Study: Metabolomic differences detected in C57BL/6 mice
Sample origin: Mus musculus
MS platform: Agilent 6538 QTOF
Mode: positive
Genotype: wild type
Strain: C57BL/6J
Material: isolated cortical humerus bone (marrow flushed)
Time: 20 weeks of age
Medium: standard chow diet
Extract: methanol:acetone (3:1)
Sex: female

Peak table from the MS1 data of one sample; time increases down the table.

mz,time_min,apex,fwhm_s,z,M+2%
158.959,9.90,2.0e3,27,-,-
220.880,9.90,1.7e3,11,-,-
141.957,9.92,3.9e3,69,-,-
241.877,9.95,2.2e3,19,-,-
213.886,10.04,1.9e3,97,-,-
108.961,10.06,4.3e3,5,-,-
285.276,10.06,2.1e3,90,-,-
178.884,10.06,1.4e3,26,-,-
128.948,10.08,2.3e3,27,-,-
166.133,10.13,2.4e3,16,-,-
215.119,10.15,1.4e3,27,-,-
147.087,10.17,5.5e3,278,-,-
204.884,10.17,2.6e3,22,-,-
297.164,10.17,1.4e3,45,-,-
108.077,10.19,3.7e3,61,-,-
164.925,10.19,2.3e3,40,-,-
132.899,10.22,1.4e3,18,-,-
204.889,10.26,2.5e3,18,-,-
226.152,10.26,1.5e3,35,-,-
248.893,10.31,2.6e3,125,-,-
139.104,10.31,1.8e3,25,-,-
161.977,10.33,1.9e3,49,-,-
236.851,10.35,2.4e3,12,-,-
160.982,10.44,3.5e3,327,-,-
111.943,10.44,3.2e3,48,-,-
200.852,10.44,1.6e3,18,-,-
138.965,10.44,1.4e3,20,-,-
108.957,10.47,4.0e3,63,-,-
116.069,10.49,1.4e3,12,-,-
241.882,10.51,1.5e3,12,-,-
156.887,10.56,7.3e3,356,-,-
130.084,10.58,1.7e3,14,-,-
150.127,10.60,2.4e3,16,-,-
132.099,10.60,1.7e3,10,-,-
205.905,10.65,3.5e3,140,-,-
204.884,10.65,2.0e3,23,-,-
174.143,10.72,2.8e3,91,-,-
128.960,10.72,1.5e3,20,-,-
126.961,10.74,2.8e3,11,-,-
193.928,10.74,2.2e3,18,-,-
164.925,10.76,2.1e3,48,-,-
128.948,10.79,1.7e3,29,-,-
141.953,10.81,3.0e3,27,-,-
114.914,10.81,2.9e3,10,-,-
229.080,10.81,1.4e3,18,-,-
150.123,10.83,2.9e3,63,-,-
170.069,10.83,2.4e3,15,-,-
305.154,10.83,2.3e3,25,-,-
200.852,10.83,1.6e3,12,-,-
130.084,10.85,1.5e3,18,-,-
166.133,10.92,2.2e3,50,-,-
220.880,10.94,1.9e3,52,-,-
186.105,10.97,1.8e3,11,-,-
132.099,10.99,1.7e3,11,-,-
297.164,10.99,1.6e3,18,-,-
148.906,10.99,1.4e3,37,-,-
193.928,11.01,1.8e3,18,-,-
186.100,11.06,1.8e3,35,-,-
305.148,11.06,1.5e3,10,-,-
197.915,11.08,1.6e3,22,-,-
324.886,11.10,1.4e3,20,-,-
185.095,11.13,7.2e3,14,-,-
229.085,11.13,4.1e3,12,-,-
126.023,11.17,2.8e3,10,-,-
161.977,11.17,1.7e3,41,-,-
111.943,11.19,2.4e3,30,-,-
215.119,11.24,1.8e3,42,-,-
120.964,11.26,3.6e3,12,-,-
288.918,11.28,1.9e3,19,-,-
108.077,11.31,3.5e3,61,-,-
126.961,11.33,2.3e3,10,-,-
139.104,11.33,1.8e3,35,-,-
239.234,11.33,1.6e3,11,-,-
174.148,11.35,2.2e3,10,-,-
115.956,11.40,3.7e3,59,-,-
120.968,11.40,3.2e3,34,-,-
161.981,11.40,1.4e3,16,-,-
108.957,11.42,4.0e3,74,-,-
111.940,11.42,2.4e3,31,-,-
141.957,11.44,2.5e3,26,-,-
213.886,11.47,1.6e3,40,-,-
125.984,11.49,2.2e3,50,-,-
139.100,11.53,1.6e3,11,-,-
217.103,11.58,4.1e3,23,-,-
226.948,11.60,2.5e3,124,-,-
215.119,11.60,1.5e3,5,-,-
126.961,11.63,2.7e3,14,-,-
114.914,11.63,2.7e3,34,-,-
305.154,11.63,1.7e3,15,-,-
116.106,11.63,1.4e3,8,-,-
132.099,11.65,1.9e3,52,-,-
114.088,11.65,1.5e3,8,-,-
220.880,11.67,1.9e3,38,-,-
226.152,11.67,1.5e3,8,-,-
262.918,11.69,1.9e3,25,-,-
166.133,11.69,1.5e3,14,-,-
305.148,11.69,1.5e3,14,-,-
221.874,11.69,1.5e3,52,-,-
100.956,11.74,9.1e3,16,-,-
184.883,11.76,3.8e3,204,-,-
